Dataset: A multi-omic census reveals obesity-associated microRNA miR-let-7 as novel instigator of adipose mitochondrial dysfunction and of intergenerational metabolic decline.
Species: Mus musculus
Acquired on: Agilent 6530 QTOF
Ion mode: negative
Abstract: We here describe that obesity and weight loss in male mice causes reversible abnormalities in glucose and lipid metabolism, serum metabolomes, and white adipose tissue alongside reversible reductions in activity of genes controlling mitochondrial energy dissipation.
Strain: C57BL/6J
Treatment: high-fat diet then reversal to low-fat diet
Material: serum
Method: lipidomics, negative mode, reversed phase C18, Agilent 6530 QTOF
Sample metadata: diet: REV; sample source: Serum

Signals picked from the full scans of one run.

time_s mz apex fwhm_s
617 581.033 1.5e3 14
617 155.028 1.4e3 3
617 160.060 1.2e3 5
617 374.025 1.1e3 13
617 352.212 1.3e3 20
617 325.182 1.2e3 27
617 171.095 1.1e3 3
617 226.978 1.1e3 4
617 284.267 1.1e3 9
618 113.071 3.0e3 4
618 605.004 1.5e3 23
618 892.828 1.5e3 11
618 389.030 1.5e3 6
618 384.933 1.2e3 40
618 464.139 1.1e3 3
618 240.978 1.7e3 49
618 1079.979 1.2e3 49
619 423.132 1.5e3 16
619 240.096 1.4e3 8
619 301.008 1.4e3 12
620 274.961 1.4e3 42
620 686.997 1.4e3 3
620 390.006 1.2e3 3
621 381.228 1.1e3 3
622 472.005 1.3e3 33
622 396.988 1.2e3 9
622 865.018 1.2e3 21
623 356.964 1.9e3 53
623 806.994 1.5e3 118
623 219.009 1.3e3 6
623 358.996 2.4e3 55
623 663.020 1.6e3 10
623 367.004 1.4e3 3
623 487.302 1.1e3 16
624 695.005 1.9e3 121
624 482.149 1.7e3 99
624 155.001 2.7e3 18
624 520.907 2.0e3 7
624 656.885 2.0e3 14
624 511.016 1.4e3 84
624 225.995 1.3e3 28
624 307.998 1.2e3 4
625 113.070 3.2e3 6
625 101.001 2.3e3 28
625 155.028 1.6e3 5
625 233.029 1.4e3 36
625 523.002 1.5e3 12
626 581.028 1.5e3 11
626 241.215 1.1e3 48
626 225.019 2.0e3 21
626 220.998 1.9e3 39
626 198.974 1.7e3 72
626 146.973 1.2e3 10
626 635.022 1.2e3 19
627 301.006 1.3e3 8
627 465.016 1.3e3 32
627 961.042 1.2e3 4
627 955.024 1.4e3 36
627 397.224 1.1e3 12
628 489.280 1.4e3 9
628 766.982 1.3e3 33
628 217.121 2.7e3 7
628 906.846 1.3e3 10
628 629.012 1.1e3 13
629 203.028 1.8e3 82
629 142.115 1.3e3 10
629 151.000 1.2e3 5
629 352.211 1.2e3 7
629 430.155 1.1e3 75
630 253.031 2.0e3 21
630 288.012 1.9e3 10
630 604.999 1.5e3 12
630 467.304 1.2e3 21
630 182.988 1.1e3 15
630 375.176 1.5e3 6
630 499.167 1.2e3 33
630 381.226 1.1e3 6
631 663.019 1.1e3 12
631 303.000 1.1e3 21
631 396.985 1.4e3 31
632 179.056 1.8e3 69
632 294.179 1.1e3 17
633 383.009 1.3e3 25
633 768.997 1.1e3 9
634 504.998 2.0e3 172
634 202.031 1.5e3 17
634 113.070 2.8e3 5
634 447.028 2.4e3 16
634 745.010 1.2e3 25
635 381.160 1.3e3 5
635 504.130 1.1e3 53
636 181.069 1.4e3 17
636 401.130 1.3e3 11
636 744.995 1.2e3 6
636 159.076 2.2e3 18
636 253.029 1.9e3 4
636 238.996 1.5e3 23
636 198.975 1.5e3 3
636 234.974 1.2e3 7
636 711.012 1.1e3 44
637 374.993 2.8e3 104
637 150.998 1.2e3 13
637 212.097 1.1e3 13
637 611.005 1.1e3 3
637 146.970 1.1e3 14
637 192.958 1.1e3 31
638 195.081 1.2e3 5
638 403.115 1.2e3 13
638 958.972 1.2e3 14
638 717.022 1.1e3 19
638 775.611 3.2e3 19
638 155.000 2.7e3 6
638 155.026 1.8e3 5
638 198.973 1.7e3 5
638 949.000 1.3e3 2
638 401.140 1.2e3 4
638 422.993 1.2e3 18
639 253.033 1.9e3 2
639 297.082 1.8e3 91
639 403.121 1.3e3 8
639 777.612 1.3e3 16
639 553.022 1.1e3 3
639 379.085 1.1e3 7
639 381.229 1.1e3 8
640 217.122 2.6e3 3
640 822.789 1.2e3 9
640 921.869 1.2e3 10
641 520.965 2.0e3 36
641 560.990 1.5e3 73
641 253.031 2.0e3 27
641 920.864 2.0e3 5
641 642.994 1.7e3 108
641 946.889 1.4e3 6
641 301.009 1.4e3 14
641 234.977 1.2e3 9
641 529.009 1.2e3 3
642 776.613 2.2e3 20
642 421.156 2.0e3 50
642 489.286 1.4e3 35
642 160.057 1.2e3 15
642 339.200 1.1e3 10
642 113.070 2.5e3 4
642 219.006 1.7e3 52
642 520.905 1.5e3 3
642 423.137 1.4e3 9
642 179.059 1.4e3 3
643 449.005 1.7e3 5
643 471.029 1.3e3 17
643 611.019 1.2e3 7
643 302.998 1.1e3 6
643 447.031 2.3e3 3
643 225.998 1.3e3 11
644 447.024 2.2e3 8
644 181.066 1.4e3 3
644 142.115 1.2e3 2
645 469.203 1.5e3 11
645 269.244 1.2e3 8
645 130.944 1.2e3 21
646 531.470 1.3e3 6
646 130.947 1.1e3 8
647 710.023 2.2e3 91
647 364.976 1.9e3 40
647 529.016 1.5e3 6
647 138.022 1.2e3 4
647 241.090 1.1e3 2
648 403.117 1.2e3 14
648 203.101 1.2e3 25
648 397.224 1.1e3 17
648 813.017 1.1e3 7
648 440.998 1.9e3 84
648 635.020 1.2e3 6
649 687.005 1.5e3 23
649 827.001 1.3e3 16
649 150.997 1.2e3 8
649 142.116 1.1e3 3
650 234.974 1.5e3 14
650 529.028 1.5e3 5
650 611.014 1.1e3 7
650 859.008 1.1e3 30
650 449.008 1.6e3 4
650 520.907 1.4e3 4
650 181.069 1.2e3 4
651 100.998 2.2e3 32
651 221.002 1.5e3 4
651 113.071 2.8e3 16
651 934.882 1.2e3 8
652 447.028 2.3e3 10
652 102.932 1.3e3 6
652 169.060 1.1e3 7
652 209.004 3.1e3 260
652 465.013 1.3e3 19
652 968.861 1.1e3 8
653 225.994 1.3e3 16
653 297.080 1.7e3 8
653 423.141 1.3e3 4
654 217.121 2.7e3 16
654 478.989 1.6e3 129
654 423.130 1.3e3 8
654 174.003 1.3e3 4
654 301.008 1.4e3 17
654 151.000 1.1e3 3
654 622.004 1.1e3 56
655 155.028 1.4e3 6
655 238.996 1.4e3 6
655 464.134 1.2e3 44
655 161.045 1.2e3 7
655 269.241 1.1e3 11
656 472.005 1.6e3 28
656 150.998 1.3e3 11
656 367.004 1.2e3 6
657 288.012 2.1e3 3
657 240.096 1.7e3 33
657 337.228 1.6e3 39
657 581.033 1.3e3 5
657 948.998 1.1e3 10
658 423.136 1.7e3 3
658 339.199 1.1e3 10
658 179.057 1.9e3 29
658 220.998 1.8e3 44
659 277.183 3.1e3 37
659 358.997 2.0e3 32
659 915.010 1.2e3 30
659 240.979 1.6e3 18
659 529.011 1.3e3 3
659 379.085 1.2e3 8
659 195.081 1.1e3 4
660 212.099 1.4e3 11
660 554.011 1.1e3 16
660 155.001 2.8e3 22
660 587.001 2.4e3 55
660 553.028 1.4e3 24
660 745.007 1.3e3 27
661 288.017 2.2e3 9
661 499.031 2.0e3 6
661 523.001 1.8e3 65
661 401.138 1.3e3 14
661 261.136 1.2e3 12
661 440.995 1.9e3 7
661 174.001 1.2e3 23
661 396.985 1.2e3 9
661 169.060 1.1e3 2
661 202.029 1.1e3 4
661 768.995 1.1e3 14
661 130.944 1.1e3 14
661 944.862 1.1e3 8
662 101.018 1.8e3 27
662 865.020 1.2e3 30
663 974.932 1.4e3 9
663 367.003 1.3e3 4
663 848.984 1.1e3 82
663 340.124 1.6e3 64
664 276.994 1.9e3 10
664 241.092 1.1e3 4
664 219.005 1.9e3 3
664 483.136 1.2e3 39
664 704.006 1.1e3 53
664 182.988 1.1e3 19
665 341.109 2.1e3 105
665 181.068 1.4e3 5
665 827.009 1.3e3 10
665 529.016 1.3e3 5
665 711.012 1.1e3 29
666 283.030 3.1e3 10
666 401.133 1.3e3 56
666 663.021 1.3e3 27
666 203.101 1.2e3 15
666 839.025 1.1e3 41
666 130.944 1.4e3 32
666 611.004 1.2e3 4
666 629.017 1.1e3 40
667 777.009 1.7e3 100
667 381.227 1.4e3 28
667 202.032 1.4e3 13
667 139.005 1.2e3 6
667 717.022 1.1e3 21
668 387.201 2.3e3 5
668 449.003 2.1e3 42
668 138.020 1.4e3 43
668 382.132 1.3e3 33
668 352.215 1.2e3 4
668 301.010 1.2e3 7
668 311.168 2.8e3 53
668 352.212 1.7e3 42
668 635.028 1.4e3 20
668 848.978 1.3e3 7
668 474.401 1.3e3 60
669 155.004 2.8e3 7
669 948.995 1.3e3 9
669 309.174 3.1e3 58
669 447.025 2.3e3 16
669 339.200 1.5e3 6
669 581.031 1.5e3 17
669 383.010 1.4e3 24
669 644.978 1.2e3 9
670 225.026 1.9e3 8
670 269.245 1.8e3 19
670 375.178 1.7e3 36
670 171.095 1.2e3 12
670 160.056 1.1e3 9
670 157.082 1.1e3 14
670 363.249 1.7e3 39
670 441.253 1.6e3 34
670 373.199 1.5e3 48
670 182.991 1.2e3 11
670 297.149 1.1e3 12
670 382.127 1.1e3 2
671 446.202 2.7e3 119
671 319.229 2.6e3 48
671 302.999 1.3e3 24
671 292.200 1.2e3 17
671 419.236 1.1e3 14
671 421.157 2.5e3 53
671 337.232 2.3e3 4
671 440.994 1.6e3 10
671 611.017 1.3e3 7
672 282.251 2.7e3 24
672 203.028 1.9e3 11
672 359.185 1.2e3 9
672 335.218 1.2e3 22
672 996.997 1.1e3 10
672 554.007 1.1e3 6
672 284.266 1.5e3 40
672 297.150 1.4e3 3
672 827.000 1.2e3 17
672 553.023 1.2e3 8
672 551.214 1.2e3 8
673 288.014 3.1e3 3
673 376.100 2.6e3 66
673 467.304 2.2e3 63
673 253.033 2.0e3 6
673 469.203 1.8e3 29
673 155.004 3.1e3 3
673 113.070 2.3e3 7
673 337.228 2.2e3 34
673 241.216 1.7e3 12
673 234.978 1.3e3 4
673 297.241 1.2e3 14
674 297.081 1.8e3 20
674 306.215 1.2e3 27
674 663.015 1.2e3 8
674 288.009 2.7e3 5
674 353.203 2.6e3 44
675 179.057 2.0e3 53
675 375.176 2.0e3 15
675 469.274 1.2e3 8
675 695.007 2.0e3 125
675 352.212 1.7e3 40
675 471.028 1.7e3 37
675 225.997 1.2e3 8
676 403.119 1.4e3 26
676 381.229 1.3e3 3
676 378.099 1.3e3 15
676 383.172 2.4e3 54
676 397.225 1.6e3 37
676 367.356 1.5e3 20
676 529.015 1.5e3 7
677 325.183 2.6e3 39
677 389.289 1.9e3 68
677 225.024 1.9e3 7
677 423.140 1.4e3 5
677 292.200 1.2e3 18
677 581.393 1.2e3 29
677 192.959 1.1e3 12
677 768.995 1.1e3 8
677 353.206 2.1e3 4
677 203.030 1.9e3 12
677 547.015 1.2e3 35
677 146.971 1.1e3 5
678 217.122 2.6e3 12
678 356.965 1.8e3 55
678 560.991 1.8e3 75
678 895.002 1.2e3 33
678 195.083 1.2e3 4
678 381.165 1.2e3 7
679 447.024 2.5e3 6
679 294.180 1.5e3 28
679 335.218 1.3e3 12
679 227.200 2.2e3 21
679 241.215 1.4e3 5
679 441.248 1.3e3 3
679 948.985 1.3e3 3
679 792.864 1.2e3 30
679 297.245 1.2e3 8
680 113.071 2.4e3 3
680 373.202 1.3e3 6
680 365.260 1.2e3 8
680 520.968 1.9e3 14
680 382.132 1.4e3 37
681 219.006 1.5e3 20
681 635.027 1.3e3 7
681 359.184 1.2e3 12
681 529.019 1.9e3 3
681 381.226 1.4e3 9
681 422.993 1.3e3 42
681 415.305 1.3e3 145
681 693.013 1.2e3 11
682 155.005 2.9e3 20
682 487.303 1.7e3 61
682 238.997 1.5e3 8
682 225.994 1.3e3 19
